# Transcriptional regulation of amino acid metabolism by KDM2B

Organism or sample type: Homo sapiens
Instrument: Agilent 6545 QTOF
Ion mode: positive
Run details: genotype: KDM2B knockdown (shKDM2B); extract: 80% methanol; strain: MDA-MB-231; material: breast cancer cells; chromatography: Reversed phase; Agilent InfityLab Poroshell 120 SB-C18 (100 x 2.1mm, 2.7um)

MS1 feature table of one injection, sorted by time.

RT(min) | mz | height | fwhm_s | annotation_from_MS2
14.22 | 303.263 | 1.9e6 | 4 |
14.23 | 407.112 | 1.8e6 | 4 | C23H19O7+
14.24 | 283.274 | 2.0e6 | 6 | C17H35N2O+
14.25 | 432.238 | 8.1e6 | 4 |
14.25 | 460.268 | 3.9e6 | 4 |
14.25 | 415.211 | 3.1e6 | 4 |
14.26 | 269.258 | 2.1e6 | 21 | C16H33N2O+
14.44 | 293.174 | 3.2e6 | 5 | C17H25O4+
14.47 | 269.258 | 2.1e6 | 6 | C16H33N2O+
14.51 | 272.221 | 2.2e6 | 4 |
14.52 | 291.101 | 1.8e6 | 5 |
14.60 | 304.299 | 6.9e6 | 4 |
14.66 | 228.195 | 1.3e7 | 5 | C13H26NO2+
14.66 | 242.211 | 4.7e6 | 5 |
14.66 | 319.295 | 1.9e6 | 5 |
14.97 | 343.295 | 5.2e6 | 5 | C19H39N2O3+
15.00 | 277.179 | 1.6e6 | 4 |
15.02 | 327.078 | 5.3e6 | 4 |
15.04 | 186.185 | 1.6e6 | 4 |
15.08 | 470.274 | 1.5e6 | 4 |
15.10 | 296.222 | 5.9e7 | 5 |
15.10 | 107.049 | 5.5e6 | 4 |
15.10 | 324.252 | 3.0e6 | 5 |
15.11 | 332.330 | 2.5e6 | 5 |
15.14 | 242.283 | 1.8e6 | 4 |
15.15 | 269.258 | 1.5e6 | 4 | C16H33N2O+
15.16 | 235.169 | 1.1e7 | 4 |
15.16 | 298.346 | 2.0e6 | 4 |
15.20 | 427.117 | 4.0e7 | 5 |
15.28 | 279.206 | 1.0e8 | 5 | C16H27N2O2+
15.28 | 219.174 | 1.1e7 | 5 |
15.28 | 324.264 | 6.5e6 | 5 |
15.28 | 557.406 | 1.9e6 | 3 | C32H53N4O4+
15.30 | 277.179 | 7.4e6 | 5 |
15.31 | 249.184 | 1.3e7 | 4 |
15.32 | 332.330 | 6.7e6 | 5 |
15.33 | 258.279 | 5.4e7 | 4 |
15.52 | 425.137 | 3.8e6 | 5 |
15.52 | 307.201 | 1.8e6 | 4 |
15.56 | 228.195 | 5.0e6 | 24 | C13H26NO2+
15.57 | 332.330 | 1.2e7 | 5 |
15.60 | 279.158 | 1.8e7 | 5 |
15.60 | 324.216 | 2.5e6 | 5 |
15.61 | 181.049 | 2.4e6 | 5 |
15.61 | 163.039 | 2.0e6 | 5 |
15.64 | 313.143 | 1.3e7 | 5 | C19H20O4 [M+H]+
15.64 | 358.201 | 2.3e6 | 5 |
15.64 | 91.055 | 1.7e6 | 5 |
15.68 | 310.201 | 4.1e7 | 4 |
15.68 | 307.201 | 2.9e7 | 4 |
15.68 | 219.174 | 2.1e7 | 4 |
15.68 | 338.231 | 5.3e6 | 4 | C19H32NO4+
15.68 | 503.148 | 4.3e6 | 6 |
15.68 | 247.169 | 3.5e6 | 4 | C16H23O2+
15.68 | 352.259 | 2.7e6 | 4 |
15.68 | 329.182 | 1.5e6 | 4 |
15.74 | 279.158 | 6.3e6 | 5 |
15.74 | 253.226 | 1.8e6 | 6 |
15.76 | 200.201 | 6.4e6 | 4 | C12H26NO+
15.86 | 219.174 | 6.0e7 | 4 |
15.86 | 291.206 | 5.9e7 | 4 |
15.86 | 336.263 | 1.0e7 | 4 |
15.86 | 581.404 | 2.9e6 | 3 |
15.86 | 236.200 | 2.2e6 | 5 | C15H26NO+
15.86 | 313.188 | 1.8e6 | 3 |
15.88 | 293.174 | 1.5e6 | 8 |
15.91 | 284.331 | 2.7e6 | 4 |
16.00 | 271.226 | 1.5e7 | 6 |
16.00 | 285.241 | 1.5e7 | 5 | C17H33O3+
16.00 | 288.252 | 5.4e6 | 6 |
16.00 | 316.283 | 3.4e6 | 5 |
16.03 | 293.174 | 1.8e6 | 5 |
16.08 | 360.361 | 3.9e6 | 4 |
16.10 | 399.250 | 2.0e6 | 5 | C18H39O7P [M+H]+
16.15 | 255.231 | 3.1e6 | 7 | C16H31O2+
16.16 | 310.237 | 8.7e6 | 4 |
16.17 | 319.200 | 6.2e6 | 4 |
16.25 | 371.325 | 4.6e6 | 4 | C21H43N2O3+
16.30 | 360.361 | 6.1e6 | 4 | C25H46N+
16.32 | 288.252 | 3.0e6 | 4 | C16H34NO3+
16.32 | 271.226 | 2.6e6 | 5 |
16.32 | 285.241 | 1.9e6 | 6 | C17H33O3+
16.33 | 304.248 | 3.4e6 | 4 | C16H34NO4+
16.33 | 199.169 | 1.6e6 | 3 |
16.50 | 271.226 | 4.9e6 | 4 |
16.50 | 285.241 | 2.8e6 | 6 | C17H33O3+
16.50 | 288.252 | 2.0e6 | 4 | C16H34NO3+
16.53 | 281.247 | 2.3e6 | 5 | C18H33O2+
16.53 | 316.283 | 1.6e6 | 6 |
16.54 | 284.294 | 1.9e6 | 10 |
16.59 | 255.231 | 1.6e6 | 5 |
16.63 | 228.195 | 1.0e7 | 10 | C13H26NO2+
16.63 | 244.190 | 3.4e6 | 11 | C13H26NO3+
16.63 | 431.383 | 1.8e6 | 8 |
16.64 | 173.984 | 4.3e6 | 270 |
16.74 | 271.226 | 4.6e6 | 4 | C16H31O3+
16.74 | 285.241 | 2.3e6 | 4 |
16.97 | 299.258 | 7.9e6 | 7 | C18H35O3+
16.97 | 313.273 | 6.3e6 | 7 | C19H37O3+
16.97 | 344.315 | 1.5e6 | 8 | C20H42NO3+
16.99 | 219.174 | 1.8e6 | 7 |
17.00 | 383.399 | 1.1e7 | 12 |
17.01 | 338.341 | 1.1e8 | 12 | C22H44NO+
17.01 | 675.675 | 7.1e6 | 8 | C44H87N2O2+
17.01 | 316.283 | 3.7e6 | 8 |
17.01 | 360.323 | 1.7e6 | 11 |
17.02 | 271.226 | 2.6e6 | 4 | C16H31O3+
17.02 | 283.262 | 2.5e6 | 11 |
17.02 | 355.368 | 1.9e6 | 17 |
17.02 | 175.985 | 1.8e6 | 265 |
17.02 | 288.252 | 1.6e6 | 4 |
17.08 | 251.046 | 9.2e6 | 4 |
17.08 | 363.171 | 5.6e6 | 4 |
17.08 | 408.228 | 2.8e6 | 3 |
17.11 | 376.342 | 7.2e6 | 7 |
17.11 | 359.314 | 4.6e6 | 7 | MG 18:0, C21H42O4 [M+H]+
17.13 | 310.310 | 1.2e7 | 7 |
17.17 | 502.316 | 2.1e6 | 3 |
17.21 | 379.237 | 4.8e6 | 3 |
17.30 | 316.283 | 1.9e6 | 5 |
17.32 | 496.340 | 1.9e6 | 5 | C24H51NO7P+
17.35 | 644.493 | 1.5e6 | 8 |
17.39 | 391.283 | 1.2e7 | 6 |
17.39 | 436.340 | 1.9e6 | 6 | C26H46NO4+
17.40 | 600.468 | 1.7e6 | 8 |
17.42 | 242.247 | 1.7e6 | 3 |
17.44 | 299.257 | 2.9e6 | 5 |
17.44 | 316.283 | 1.6e6 | 5 |
17.47 | 708.510 | 1.7e6 | 28 |
17.47 | 283.263 | 1.7e6 | 6 |
17.47 | 681.481 | 1.6e6 | 26 |
17.49 | 336.325 | 1.6e6 | 5 |
17.54 | 496.340 | 4.9e6 | 6 | LPC 16:0, C24H50NO7P [M+H]+
17.54 | 522.354 | 2.6e6 | 6 | C26H53NO7P+
17.56 | 343.263 | 1.6e6 | 4 |
17.58 | 663.451 | 7.2e6 | 26 |
17.58 | 680.479 | 3.6e6 | 28 |
17.58 | 352.320 | 1.5e6 | 7 |
17.61 | 166.984 | 2.0e6 | 226 |
17.63 | 464.372 | 3.3e6 | 47 | C28H50NO4+
17.65 | 299.257 | 2.3e6 | 5 |
17.67 | 419.315 | 2.3e7 | 47 |
17.71 | 482.403 | 1.8e6 | 10 | C25H56NO7+
17.73 | 102.128 | 2.1e7 | 236 | C6H16N+
17.73 | 570.456 | 4.0e6 | 10 | C29H64NO9+
17.74 | 537.535 | 1.4e7 | 24 |
17.74 | 614.483 | 3.8e6 | 9 |
17.74 | 228.195 | 2.0e6 | 84 | C13H26NO2+
17.75 | 658.507 | 2.1e6 | 8 |
17.75 | 522.352 | 1.7e6 | 10 |
17.76 | 336.325 | 3.6e6 | 7 |
17.78 | 340.356 | 2.9e6 | 10 |
17.82 | 526.431 | 3.0e6 | 10 |
17.86 | 494.319 | 4.4e6 | 7 |
17.86 | 456.459 | 3.6e6 | 33 |
17.87 | 256.263 | 1.1e7 | 4 |
17.87 | 475.295 | 2.1e6 | 13 |
17.88 | 104.107 | 4.2e6 | 29 |
17.88 | 356.351 | 1.9e6 | 6 | C22H46NO2+
17.97 | 200.164 | 2.2e6 | 5 | C11H22NO2+
17.97 | 447.346 | 1.7e6 | 16 |
17.98 | 331.248 | 2.4e6 | 32 |
18.02 | 433.330 | 7.1e6 | 37 |
18.05 | 331.283 | 1.1e7 | 5 |
18.05 | 348.309 | 1.1e7 | 5 |
18.05 | 313.273 | 2.7e6 | 5 |
18.05 | 353.265 | 1.9e6 | 5 |
18.08 | 565.566 | 1.1e7 | 28 |
18.09 | 88.112 | 7.2e6 | 220 |
18.09 | 428.436 | 4.4e6 | 68 |
18.09 | 585.544 | 3.0e6 | 48 |
18.09 | 671.564 | 1.7e6 | 47 |
18.09 | 560.495 | 1.6e6 | 49 |
18.10 | 282.278 | 1.8e6 | 4 |
18.14 | 496.419 | 2.1e6 | 7 |
18.15 | 540.446 | 2.5e6 | 7 |
18.15 | 584.472 | 1.6e6 | 6 |
18.16 | 593.595 | 1.6e6 | 38 |
18.17 | 427.433 | 1.5e7 | 68 |
18.17 | 411.401 | 5.9e6 | 71 |
18.17 | 363.274 | 4.4e6 | 52 |
18.17 | 559.492 | 3.5e6 | 48 |
18.17 | 331.248 | 2.5e6 | 16 |
18.17 | 101.096 | 1.6e6 | 76 |
18.22 | 366.372 | 2.8e6 | 10 |
18.29 | 87.081 | 5.9e6 | 85 |
18.50 | 181.038 | 3.2e6 | 38 |
18.52 | 149.012 | 1.8e7 | 40 |
18.52 | 158.012 | 1.6e6 | 33 |
18.58 | 116.986 | 7.5e6 | 40 |
18.60 | 105.072 | 1.9e6 | 249 |
18.80 | 163.987 | 1.9e6 | 32 |
19.02 | 164.984 | 1.7e7 | 305 |
19.02 | 151.005 | 6.2e6 | 72 |
19.10 | 132.958 | 4.0e6 | 107 |
19.28 | 118.979 | 5.8e6 | 82 |
19.50 | 136.989 | 2.3e6 | 88 |
19.58 | 196.002 | 8.9e6 | 72 |
19.75 | 163.976 | 9.6e6 | 129 |
19.75 | 173.028 | 4.6e6 | 66 |
